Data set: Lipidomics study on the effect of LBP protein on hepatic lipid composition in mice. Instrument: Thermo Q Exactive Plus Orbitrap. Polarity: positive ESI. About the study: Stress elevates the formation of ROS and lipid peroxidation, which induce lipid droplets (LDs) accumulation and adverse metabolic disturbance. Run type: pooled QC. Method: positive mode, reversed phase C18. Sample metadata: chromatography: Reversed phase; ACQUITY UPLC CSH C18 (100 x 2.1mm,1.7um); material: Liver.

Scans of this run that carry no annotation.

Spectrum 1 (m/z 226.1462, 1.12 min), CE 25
very strong [70-100%]	226.1453
strong [30-70%]	211.1225
weak [0-10%]	184.0949 183.0911

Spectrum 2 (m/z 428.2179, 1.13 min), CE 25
very strong [70-100%]	428.2188
strong [30-70%]	172.1151
medium [10-30%]	116.0529
weak [0-10%]	386.1700 385.1660 372.9286 372.1549 362.2596 201.9340 184.0727 117.0908 116.9591 107.0503

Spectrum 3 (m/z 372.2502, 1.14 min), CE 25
very strong [70-100%]	372.2462
weak [0-10%]	354.2497 336.2377 184.0718 173.1375 110.9333 109.0999 95.0854 90.0691 89.0595 86.0964

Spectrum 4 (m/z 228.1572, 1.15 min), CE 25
very strong [70-100%]	185.1025
medium [10-30%]	228.1553 184.0992
weak [0-10%]	213.1293 193.1581 186.1104 175.1478 109.1014 95.0858 83.0860 81.0703

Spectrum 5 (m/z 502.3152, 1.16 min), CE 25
very strong [70-100%]	88.1124
weak [0-10%]	119.0855 86.9091

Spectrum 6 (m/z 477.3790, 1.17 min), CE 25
very strong [70-100%]	102.1279

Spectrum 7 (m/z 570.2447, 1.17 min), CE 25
very strong [70-100%]	156.0418

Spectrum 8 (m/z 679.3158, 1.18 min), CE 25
very strong [70-100%]	122.0712
strong [30-70%]	265.1110
medium [10-30%]	144.0475
weak [0-10%]	265.1422 81.0450

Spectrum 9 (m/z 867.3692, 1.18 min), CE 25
very strong [70-100%]	453.1662

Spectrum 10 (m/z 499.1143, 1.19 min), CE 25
very strong [70-100%]	84.9117
medium [10-30%]	499.1139
weak [0-10%]	463.2691 338.2549

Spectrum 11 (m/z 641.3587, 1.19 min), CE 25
very strong [70-100%]	227.1537
strong [30-70%]	184.0991
weak [0-10%]	185.1068

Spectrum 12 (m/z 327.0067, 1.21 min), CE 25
very strong [70-100%]	116.0528
strong [30-70%]	327.0069
medium [10-30%]	88.0219
weak [0-10%]	297.9675 228.9644

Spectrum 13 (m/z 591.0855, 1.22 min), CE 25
very strong [70-100%]	327.0070
medium [10-30%]	116.0528
weak [0-10%]	88.0219

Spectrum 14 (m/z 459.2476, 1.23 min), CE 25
very strong [70-100%]	119.0855
strong [30-70%]	120.0888
medium [10-30%]	442.1935 135.0803
weak [0-10%]	459.2464 415.2107 136.0836 86.0968

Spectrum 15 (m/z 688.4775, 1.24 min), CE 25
very strong [70-100%]	274.2732

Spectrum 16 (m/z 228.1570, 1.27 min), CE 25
very strong [70-100%]	185.1024
strong [30-70%]	228.1548
medium [10-30%]	184.0991
weak [0-10%]	213.1289 193.1578 186.1105 175.1477 109.1012 95.0856

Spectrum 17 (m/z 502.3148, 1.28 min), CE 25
very strong [70-100%]	88.1124
weak [0-10%]	119.0853 86.9090

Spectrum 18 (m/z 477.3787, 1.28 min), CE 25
very strong [70-100%]	102.1279

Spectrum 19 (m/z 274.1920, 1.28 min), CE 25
very strong [70-100%]	256.2629
strong [30-70%]	106.0863 88.0759

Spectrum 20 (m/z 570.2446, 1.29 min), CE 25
very strong [70-100%]	156.0417
weak [0-10%]	486.2143 385.2716 371.2249 228.0887 184.0732 133.0861 89.0600

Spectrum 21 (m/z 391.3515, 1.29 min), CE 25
very strong [70-100%]	118.0863
strong [30-70%]	355.2618 149.0233
weak [0-10%]	373.2706 337.2497 335.7161 309.2569 247.1701 245.1550 213.1623 167.0331 121.1018 110.9240 88.1122

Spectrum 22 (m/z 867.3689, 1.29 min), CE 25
very strong [70-100%]	453.1662

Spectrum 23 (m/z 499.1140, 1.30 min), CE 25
very strong [70-100%]	84.9116
weak [0-10%]	499.1114 463.2683

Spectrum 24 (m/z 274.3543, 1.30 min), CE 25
very strong [70-100%]	256.2626
strong [30-70%]	106.0863 88.0760

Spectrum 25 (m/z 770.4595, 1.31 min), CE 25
very strong [70-100%]	453.1665
medium [10-30%]	301.2288
weak [0-10%]	381.6568 356.2546 297.8918 235.0179 184.0735

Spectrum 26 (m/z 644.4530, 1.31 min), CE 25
very strong [70-100%]	230.2471

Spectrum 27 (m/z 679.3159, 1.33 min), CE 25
very strong [70-100%]	122.0712
strong [30-70%]	265.1111 144.0474
weak [0-10%]	308.8299 201.9331 81.0455

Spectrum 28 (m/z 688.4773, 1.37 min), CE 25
very strong [70-100%]	274.2732
weak [0-10%]	386.8987 261.7202 184.9909 168.0389 89.0601

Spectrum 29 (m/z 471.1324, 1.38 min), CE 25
very strong [70-100%]	471.1329
weak [0-10%]	301.2261 293.9950 226.9442 226.9231 119.0852 116.0528

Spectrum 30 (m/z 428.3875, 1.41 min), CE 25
very strong [70-100%]	428.3864
weak [0-10%]	357.2684 172.1146 116.0529 107.1012 107.0924 99.0444

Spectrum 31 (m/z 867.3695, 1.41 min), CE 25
very strong [70-100%]	453.1664

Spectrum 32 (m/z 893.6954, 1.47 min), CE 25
very strong [70-100%]	893.7052
strong [30-70%]	184.0724
medium [10-30%]	606.2946 590.3215 532.5353 531.2535 497.8596 301.2223 228.0625 104.1068

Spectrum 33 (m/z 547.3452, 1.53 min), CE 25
very strong [70-100%]	184.0730
strong [30-70%]	186.0773 185.0764
medium [10-30%]	187.0806
weak [0-10%]	547.3474 529.3379 162.9553 104.1070 86.0968

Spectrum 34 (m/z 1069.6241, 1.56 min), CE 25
very strong [70-100%]	184.0728
medium [10-30%]	544.3382
weak [0-10%]	568.3381 526.3273 104.1071 86.0968

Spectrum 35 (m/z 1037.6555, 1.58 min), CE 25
very strong [70-100%]	184.0729
medium [10-30%]	544.3381 494.3229 104.1071
weak [0-10%]	1037.6543 520.3387 518.3223 476.3108 86.0968

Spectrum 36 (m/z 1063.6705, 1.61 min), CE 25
very strong [70-100%]	184.0728
medium [10-30%]	544.3382 520.3384
weak [0-10%]	1063.6710 104.1071 86.0968

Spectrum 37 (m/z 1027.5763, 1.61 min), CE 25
very strong [70-100%]	385.2725
strong [30-70%]	361.2725
weak [0-10%]	526.2913 508.2812 502.2916 269.2254 203.1788 133.1009 131.0854 119.0855 95.0858 93.0702 91.0545 81.0703

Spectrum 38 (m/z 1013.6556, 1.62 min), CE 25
very strong [70-100%]	184.0729
strong [30-70%]	494.3229
medium [10-30%]	520.3386 104.1072
weak [0-10%]	1013.6545 502.3277 476.3127 86.0967

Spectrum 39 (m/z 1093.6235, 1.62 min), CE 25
very strong [70-100%]	184.0729
strong [30-70%]	568.3382
medium [10-30%]	104.1071
weak [0-10%]	550.3281 86.0968

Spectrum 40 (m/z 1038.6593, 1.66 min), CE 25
very strong [70-100%]	184.0729
medium [10-30%]	545.3414 544.3382 495.3260 494.3224 185.0763 104.1071
weak [0-10%]	1038.6572 520.3369 519.3269 477.3168 476.3139 105.1104 86.0966

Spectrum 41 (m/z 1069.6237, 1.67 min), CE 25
very strong [70-100%]	184.0728
medium [10-30%]	568.3381 544.3380 104.1071
weak [0-10%]	526.3277 86.0968

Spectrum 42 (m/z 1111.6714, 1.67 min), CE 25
very strong [70-100%]	184.0729
medium [10-30%]	568.3386 544.3386 104.1072
weak [0-10%]	1111.6705 550.3280 526.3280 86.0969

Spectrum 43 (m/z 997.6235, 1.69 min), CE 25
very strong [70-100%]	184.0730
strong [30-70%]	520.3388
medium [10-30%]	104.1072
weak [0-10%]	502.3284 86.0968

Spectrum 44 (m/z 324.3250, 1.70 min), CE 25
very strong [70-100%]	324.3251
weak [0-10%]	307.2611 226.8094 81.0843 81.0785

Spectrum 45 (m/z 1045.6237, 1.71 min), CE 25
very strong [70-100%]	184.0730
medium [10-30%]	544.3386 520.3388 104.1072
weak [0-10%]	568.3384 502.3283 86.0968

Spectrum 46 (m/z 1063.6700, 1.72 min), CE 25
very strong [70-100%]	184.0729
medium [10-30%]	544.3383 520.3386 104.1072
weak [0-10%]	1063.6709 526.3279 502.3275 86.0968

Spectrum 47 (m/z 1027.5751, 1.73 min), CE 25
very strong [70-100%]	385.2726
strong [30-70%]	361.2726
medium [10-30%]	184.0730
weak [0-10%]	526.2914 520.3383 508.2706 502.2911 269.2256 203.1789 133.1008 119.0854 104.1071 93.0703 81.0702

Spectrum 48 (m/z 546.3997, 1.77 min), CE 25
very strong [70-100%]	184.0729
weak [0-10%]	528.3414 186.0775 185.0764 104.1072 86.0968

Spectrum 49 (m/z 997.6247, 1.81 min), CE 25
very strong [70-100%]	184.0730
strong [30-70%]	520.3387
medium [10-30%]	104.1072
weak [0-10%]	502.3279 496.3375 86.0968

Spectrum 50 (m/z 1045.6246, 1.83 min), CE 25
very strong [70-100%]	184.0731
strong [30-70%]	520.3392
medium [10-30%]	544.3375 104.1072
weak [0-10%]	568.3373 543.3221 542.3190 518.3200 509.2623 502.3281 483.2456 146.9812 86.0968

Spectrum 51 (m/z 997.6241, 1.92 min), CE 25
very strong [70-100%]	496.3384
strong [30-70%]	184.0729 104.1071
medium [10-30%]	478.3281
weak [0-10%]	520.3372 86.0968

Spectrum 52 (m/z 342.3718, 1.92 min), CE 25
very strong [70-100%]	342.3723
weak [0-10%]	301.2083 85.5898 85.0287

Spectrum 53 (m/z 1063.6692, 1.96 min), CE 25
very strong [70-100%]	184.0730
strong [30-70%]	568.3382 496.3385 104.1072
weak [0-10%]	1063.6691 550.3286 518.3188 478.3275 459.2481 86.0968

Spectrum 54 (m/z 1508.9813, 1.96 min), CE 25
very strong [70-100%]	518.3204 104.1071
strong [30-70%]	459.2469
medium [10-30%]	1013.6527
weak [0-10%]	510.3543 146.9815 86.0968

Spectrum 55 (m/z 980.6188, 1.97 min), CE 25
very strong [70-100%]	496.3385
strong [30-70%]	184.0730 104.1072
medium [10-30%]	478.3286
weak [0-10%]	227.1524 86.0968

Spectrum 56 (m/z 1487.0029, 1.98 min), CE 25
very strong [70-100%]	496.3386
strong [30-70%]	991.6713 184.0730 104.1072
medium [10-30%]	478.3282
weak [0-10%]	599.4395 86.0969

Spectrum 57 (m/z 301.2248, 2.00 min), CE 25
very strong [70-100%]	283.2820
medium [10-30%]	253.2714
weak [0-10%]	278.1597 265.2722 230.8161 226.9262 226.9047 171.1365 144.8837 109.1015 81.0704

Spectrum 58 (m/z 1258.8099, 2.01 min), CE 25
very strong [70-100%]	104.1072
medium [10-30%]	1011.1464
weak [0-10%]	1011.6475 1010.6476 926.5158 763.4803 762.9777 515.8135 515.3126 510.3554 478.3261 184.0726 105.1105 86.0967

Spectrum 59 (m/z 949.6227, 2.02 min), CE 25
very strong [70-100%]	496.3384
strong [30-70%]	184.0729 104.1072
medium [10-30%]	478.3282

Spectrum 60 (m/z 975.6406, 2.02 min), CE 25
very strong [70-100%]	184.0729
strong [30-70%]	522.3541 104.1071
medium [10-30%]	496.3385
weak [0-10%]	504.3440 478.3275 86.0969

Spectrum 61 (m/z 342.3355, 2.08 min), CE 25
very strong [70-100%]	283.2622
strong [30-70%]	342.3351

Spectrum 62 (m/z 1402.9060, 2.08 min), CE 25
very strong [70-100%]	496.3385
medium [10-30%]	184.0730 104.1072
weak [0-10%]	478.3287

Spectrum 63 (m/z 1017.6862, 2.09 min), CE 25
very strong [70-100%]	496.3383 184.0729 104.1071
strong [30-70%]	522.3540
medium [10-30%]	1017.6859 504.3440 478.3282
weak [0-10%]	86.0967

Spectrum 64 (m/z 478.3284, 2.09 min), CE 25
very strong [70-100%]	478.3279
medium [10-30%]	419.2545 337.2725 86.0968
weak [0-10%]	435.2378 283.2631 184.0726 181.0255 163.0150 124.9997 109.1012 95.0858 83.0861 81.0704

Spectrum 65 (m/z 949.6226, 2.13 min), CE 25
very strong [70-100%]	496.3384
strong [30-70%]	184.0729 104.1071
medium [10-30%]	478.3279

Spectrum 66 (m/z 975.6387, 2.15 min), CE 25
very strong [70-100%]	522.3543 496.3385 184.0729 104.1072
medium [10-30%]	478.3286
weak [0-10%]	504.3436 480.3439 86.0968

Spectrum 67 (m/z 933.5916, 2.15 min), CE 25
very strong [70-100%]	339.2884 313.2727
strong [30-70%]	480.3068 454.2917
medium [10-30%]	462.2969 436.2815
weak [0-10%]	419.2543 393.2392 308.2941 282.2783 265.2510 216.0626 198.0526 155.0099

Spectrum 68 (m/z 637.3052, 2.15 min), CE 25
very strong [70-100%]	581.2410
strong [30-70%]	525.1789
medium [10-30%]	637.3042 393.0851
weak [0-10%]	469.1167 337.0228

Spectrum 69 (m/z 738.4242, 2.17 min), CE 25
very strong [70-100%]	102.1279

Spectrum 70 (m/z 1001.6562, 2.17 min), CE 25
very strong [70-100%]	522.3544 184.0730
strong [30-70%]	104.1072
medium [10-30%]	504.3441
weak [0-10%]	548.3691 480.3435 86.0968

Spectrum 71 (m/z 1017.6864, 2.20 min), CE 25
very strong [70-100%]	522.3542 496.3385 184.0730 104.1072
medium [10-30%]	1017.6859 504.3433 478.3284
weak [0-10%]	86.0968

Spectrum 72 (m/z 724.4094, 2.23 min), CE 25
very strong [70-100%]	88.1124
weak [0-10%]	184.0725

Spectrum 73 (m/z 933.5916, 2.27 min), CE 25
very strong [70-100%]	339.2885 313.2728
strong [30-70%]	480.3062
medium [10-30%]	462.2966 454.2920 436.2815
weak [0-10%]	496.3357 419.2556 393.2398 308.2937 282.2790 216.0626 184.0736 155.0102

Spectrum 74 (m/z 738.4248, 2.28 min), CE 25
very strong [70-100%]	102.1278

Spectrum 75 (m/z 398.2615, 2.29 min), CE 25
very strong [70-100%]	227.0629
medium [10-30%]	269.1096
weak [0-10%]	398.2592 211.1350 172.1148 116.0528

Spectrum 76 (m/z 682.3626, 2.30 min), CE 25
very strong [70-100%]	637.3036 581.2410
medium [10-30%]	525.1776 499.3390
weak [0-10%]	682.3715 623.3293 469.1151 393.0812 227.1146 184.0733

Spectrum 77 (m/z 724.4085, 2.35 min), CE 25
very strong [70-100%]	88.1123
weak [0-10%]	184.0729

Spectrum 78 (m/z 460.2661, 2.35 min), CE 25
very strong [70-100%]	119.0854
strong [30-70%]	417.2363
medium [10-30%]	135.0802
weak [0-10%]	415.2094 399.2270 314.2729 281.1375 176.9919 150.0567 147.0636 146.9808 129.0545

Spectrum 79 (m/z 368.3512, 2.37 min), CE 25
very strong [70-100%]	309.2778
strong [30-70%]	368.3498
weak [0-10%]	293.0901 275.0815

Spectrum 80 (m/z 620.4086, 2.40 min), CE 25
very strong [70-100%]	185.0976
strong [30-70%]	576.4172
medium [10-30%]	620.4081
weak [0-10%]	229.0870 186.1055 184.0728 135.0799

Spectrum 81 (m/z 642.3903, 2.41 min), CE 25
very strong [70-100%]	555.3210
strong [30-70%]	642.3900 192.0560
medium [10-30%]	251.0693 191.9960
weak [0-10%]	583.3151 539.3268 414.3099 413.3016 299.0815 283.0869 164.0009 159.0776 148.0062

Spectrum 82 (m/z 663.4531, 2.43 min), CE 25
very strong [70-100%]	551.3267 495.2643
strong [30-70%]	607.3901 184.0728
medium [10-30%]	663.4524 439.2019
weak [0-10%]	551.2275 383.1392 301.2147 185.0764

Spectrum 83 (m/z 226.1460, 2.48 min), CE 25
very strong [70-100%]	226.1458
strong [30-70%]	211.1226
weak [0-10%]	183.0910

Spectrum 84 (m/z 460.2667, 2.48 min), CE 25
very strong [70-100%]	119.0855
strong [30-70%]	417.2366
medium [10-30%]	135.0802
weak [0-10%]	415.2097 399.2259 314.2768 301.2335 281.1371 176.9918 147.0650 146.9815 133.0648 129.0547

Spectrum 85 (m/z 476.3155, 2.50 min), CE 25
very strong [70-100%]	433.2317
strong [30-70%]	166.0859 120.0807
medium [10-30%]	415.2207 313.2726 311.2354
weak [0-10%]	476.3147 293.2266 227.1786 159.1164 145.1014 131.0856 120.9661 89.0599

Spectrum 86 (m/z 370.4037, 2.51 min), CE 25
very strong [70-100%]	370.4036
weak [0-10%]	311.2846 301.2332 227.2104 227.1881 144.8967 85.0286

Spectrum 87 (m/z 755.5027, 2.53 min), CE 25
very strong [70-100%]	755.4979
medium [10-30%]	184.0728
weak [0-10%]	696.3708 567.1804 503.5153 301.2345 208.8560 178.2111 104.1070 83.9426

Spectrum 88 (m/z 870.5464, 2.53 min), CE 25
very strong [70-100%]	184.0730
medium [10-30%]	870.5465 687.4811 573.4880
weak [0-10%]	852.5419 811.4721 599.4987 597.4866 575.5013 104.1070 95.0856 86.0967 81.0702

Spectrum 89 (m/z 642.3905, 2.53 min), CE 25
very strong [70-100%]	555.3212
strong [30-70%]	642.3901 192.0561
medium [10-30%]	251.0693 191.9961
weak [0-10%]	583.3136 568.3540 539.3272 414.3095 299.0811 283.0872 164.0010 159.0776 148.0064

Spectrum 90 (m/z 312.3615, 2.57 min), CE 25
very strong [70-100%]	312.3615
weak [0-10%]	214.8766 95.0538 78.0926 78.0879

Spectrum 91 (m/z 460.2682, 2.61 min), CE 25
very strong [70-100%]	119.0855
medium [10-30%]	417.2360 135.0802
weak [0-10%]	415.2109 314.2749 313.2735 281.1377 147.0647 146.9812 129.0540
